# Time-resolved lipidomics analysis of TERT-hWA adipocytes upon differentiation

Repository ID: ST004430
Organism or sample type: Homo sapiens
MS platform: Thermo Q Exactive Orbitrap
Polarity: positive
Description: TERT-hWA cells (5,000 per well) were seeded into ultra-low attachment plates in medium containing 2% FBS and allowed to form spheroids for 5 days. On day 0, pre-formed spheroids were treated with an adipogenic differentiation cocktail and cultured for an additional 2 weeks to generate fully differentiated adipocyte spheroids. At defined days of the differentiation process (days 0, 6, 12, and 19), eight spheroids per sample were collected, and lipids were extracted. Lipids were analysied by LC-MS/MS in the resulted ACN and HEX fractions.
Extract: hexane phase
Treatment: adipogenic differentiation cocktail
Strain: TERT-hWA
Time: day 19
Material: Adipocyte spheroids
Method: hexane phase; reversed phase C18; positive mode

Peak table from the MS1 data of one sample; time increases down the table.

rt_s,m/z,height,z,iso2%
1222,562.366,1.9e5,-,-
1222,850.885,1.8e5,-,-
1222,919.812,8.9e4,-,-
1222,1193.664,8.9e4,-,-
1222,311.257,8.6e4,-,-
1222,263.082,8.5e4,-,-
1222,594.602,6.9e4,-,-
1222,1006.695,6.6e4,-,-
1222,304.300,5.7e4,-,-
1225,483.409,1.3e5,-,-
1225,665.461,1.1e5,-,-
1225,850.047,8.4e4,-,-
1225,272.222,8.3e4,-,-
1225,290.284,7.6e4,-,-
1225,326.341,5.4e4,-,-
1228,857.828,2.0e5,-,-
1228,393.288,1.3e5,-,-
1228,516.426,7.2e4,-,-
1228,400.233,6.0e4,-,-
1228,379.252,6.0e4,-,-
1228,541.450,5.8e4,-,-
1230,980.675,1.4e5,-,-
1230,399.250,1.2e5,-,-
1230,351.330,1.0e5,-,-
1230,388.255,7.5e4,-,-
1233,1099.661,1.8e5,-,-
1233,1021.640,1.2e5,-,-
1233,295.212,9.7e4,-,-
1233,316.212,7.0e4,-,-
1236,953.655,1.5e5,1,-
1236,827.629,1.4e5,-,-
1236,827.789,1.0e5,-,-
1236,893.796,8.7e4,-,-
1236,563.370,7.5e4,-,-
1236,332.206,7.3e4,-,-
1236,485.358,6.8e4,-,-
1236,478.178,6.0e4,-,-
1238,961.805,1.3e5,-,-
1238,344.228,1.1e5,-,-
1238,469.393,9.0e4,-,-
1241,796.817,2.5e5,1,-
1241,291.253,1.7e5,-,-
1241,400.297,5.6e4,-,-
1241,260.149,5.1e4,-,-
1244,797.665,1.4e5,-,-
1244,328.358,1.2e5,-,-
1244,560.423,9.5e4,-,-
1244,306.243,9.4e4,-,-
1244,356.388,6.2e4,-,-
1244,557.446,5.2e4,-,-
1246,806.761,2.5e5,1,-
1246,434.780,6.1e4,-,-
1246,368.292,6.0e4,-,-
1246,736.542,5.8e4,-,-
1249,268.212,1.8e5,-,-
1249,584.525,1.4e5,-,-
1249,811.716,1.0e5,-,-
1249,893.759,8.5e4,-,-
1249,268.199,4.7e4,-,-
1252,931.772,2.5e5,1,-
1252,883.715,2.0e5,1,-
1252,750.794,9.0e4,-,-
1252,270.978,6.3e4,-,-
1252,357.147,5.0e4,-,-
1255,812.761,8.7e4,-,-
1255,271.115,6.3e4,-,-
1255,274.201,5.1e4,-,-
1257,815.710,1.8e5,1,-
1257,852.714,1.3e5,-,-
1257,708.513,9.0e4,-,-
1257,780.745,7.0e4,-,-
1257,378.900,7.0e4,-,-
1257,372.136,5.2e4,-,-
1260,921.732,1.2e5,-,-
1260,261.110,8.6e4,-,-
1260,422.326,7.6e4,-,-
1260,567.322,7.5e4,-,-
1260,694.833,6.6e4,-,-
1260,427.847,5.9e4,-,-
1260,293.173,5.7e4,-,-
1260,349.060,5.4e4,-,-
1260,527.365,4.9e4,-,-
1260,563.822,4.5e4,-,-
1263,857.701,2.0e5,1,-
1263,841.668,1.8e5,1,-
1263,255.059,1.8e5,-,-
1263,317.115,1.0e5,-,-
1263,336.129,9.8e4,-,-
1263,815.653,8.1e4,-,-
1263,684.803,7.7e4,-,-
1263,350.987,7.0e4,-,-
1263,577.539,6.9e4,-,-
1263,276.878,5.7e4,-,-
1263,468.815,5.4e4,-,-
1263,335.175,5.1e4,-,-
1265,569.434,2.6e5,1,-
1265,553.460,1.5e5,1,-
1265,685.436,1.1e5,-,-
1265,372.066,9.4e4,-,-
1265,348.990,7.7e4,-,-
